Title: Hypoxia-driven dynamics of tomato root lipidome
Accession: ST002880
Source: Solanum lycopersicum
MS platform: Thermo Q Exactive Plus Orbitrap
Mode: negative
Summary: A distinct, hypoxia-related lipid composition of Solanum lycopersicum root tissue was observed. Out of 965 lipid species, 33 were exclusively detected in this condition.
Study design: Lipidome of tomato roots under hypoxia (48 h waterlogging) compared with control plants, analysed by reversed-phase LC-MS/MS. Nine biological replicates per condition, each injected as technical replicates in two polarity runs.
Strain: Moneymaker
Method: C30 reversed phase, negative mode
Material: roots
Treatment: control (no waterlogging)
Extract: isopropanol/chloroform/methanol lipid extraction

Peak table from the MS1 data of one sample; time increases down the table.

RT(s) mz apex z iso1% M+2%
860 132.922 1.3e6 - - -
861 740.523 8.5e5 1 45 12
861 100.932 8.3e5 - - -
867 799.557 7.5e5 1 50 -
874 804.576 2.6e6 1 47 13
876 132.922 9.7e5 - - -
886 433.368 1.8e6 1 30 5
886 830.592 9.1e5 1 57 14
888 116.920 5.7e5 - - -
888 132.922 2.0e6 - - -
890 113.987 5.8e5 - - -
891 116.919 8.0e5 - - -
896 132.922 2.4e6 - - -
896 116.919 8.0e5 1 8 16
896 158.974 7.9e6 1 3 3
896 115.919 7.2e6 - - -
896 144.922 5.9e6 1 1 2
896 116.927 3.8e6 1 0 8
896 100.932 1.6e6 - - -
896 212.910 1.1e6 - - -
896 159.974 9.3e5 1 10 2
896 145.922 7.0e5 1 10 -
896 226.978 5.7e5 - - -
897 116.920 7.9e5 1 8 16
904 132.922 9.1e5 - - -
906 132.922 9.3e5 - - -
906 716.523 8.2e5 1 41 11
909 830.591 3.0e6 1 51 15
913 132.922 9.0e5 - - -
917 132.922 1.1e6 - - -
918 818.592 1.0e6 1 47 14
922 132.922 2.0e6 - - -
922 100.932 1.2e6 - - -
922 248.960 8.6e5 1 5 -
922 116.920 5.7e5 - - -
924 132.922 2.0e6 - - -
929 258.901 6.0e5 - - -
932 132.922 2.2e6 - - -
932 226.978 5.8e5 1 5 -
933 116.919 7.5e5 - - -
942 132.922 1.5e6 - - -
944 742.539 3.9e6 1 44 11
945 132.922 1.6e6 - - -
946 116.919 6.3e5 - - -
949 132.922 2.5e6 1 1 -
950 100.932 1.9e6 - - -
951 116.919 1.0e6 - - -
951 117.935 6.3e5 - - -
956 117.935 5.9e5 - - -
962 116.920 7.3e5 - - -
968 132.922 2.6e6 - - -
974 132.922 2.7e6 - - -
975 814.560 8.6e5 1 52 13
985 117.935 7.1e5 - - -
988 132.922 3.7e6 - - -
988 212.910 1.8e6 - - -
988 117.935 7.9e5 - - -
988 100.932 2.2e6 - - -
988 116.919 1.1e6 - - -
988 258.901 9.3e5 - - -
988 117.927 6.8e5 1 10 5
991 145.922 9.9e5 - - -
991 117.935 7.5e5 - - -
993 116.919 1.1e6 - - -
995 768.555 7.5e5 1 48 13
997 117.935 7.0e5 - - -
1000 100.932 2.1e6 - - -
1000 116.919 1.1e6 - - -
1005 116.919 9.0e5 - - -
1010 116.919 8.3e5 - - -
1017 258.901 1.0e6 - - -
1017 116.919 9.4e5 - - -
1017 860.647 6.8e5 1 52 -
1017 156.980 6.0e5 - - -
1018 134.893 9.0e5 - - -
1023 132.922 2.2e6 - - -
1024 116.920 7.1e5 - - -
1029 840.576 5.9e5 - - -
1032 116.919 1.2e6 - - -
1034 115.919 1.1e7 - - -
1034 144.922 9.0e6 1 1 2
1034 116.927 6.0e6 - - -
1034 132.922 3.6e6 - - -
1034 100.932 2.4e6 - - -
1034 117.935 7.9e5 - - -
1034 156.980 5.8e5 - - -
1036 116.919 1.2e6 - - -
1037 132.922 3.6e6 - - -
1037 145.922 1.0e6 - - -
1037 117.935 7.1e5 - - -
1042 116.919 7.9e5 - - -
1045 132.922 2.0e6 - - -
1045 116.919 6.2e5 - - -
1045 113.987 6.0e5 - - -
1045 858.623 6.7e5 1 50 -
1055 116.919 9.4e5 - - -
1056 132.922 2.9e6 - - -
1056 100.932 1.5e6 - - -
1060 651.536 7.1e5 1 51 12
1062 116.919 9.6e5 - - -
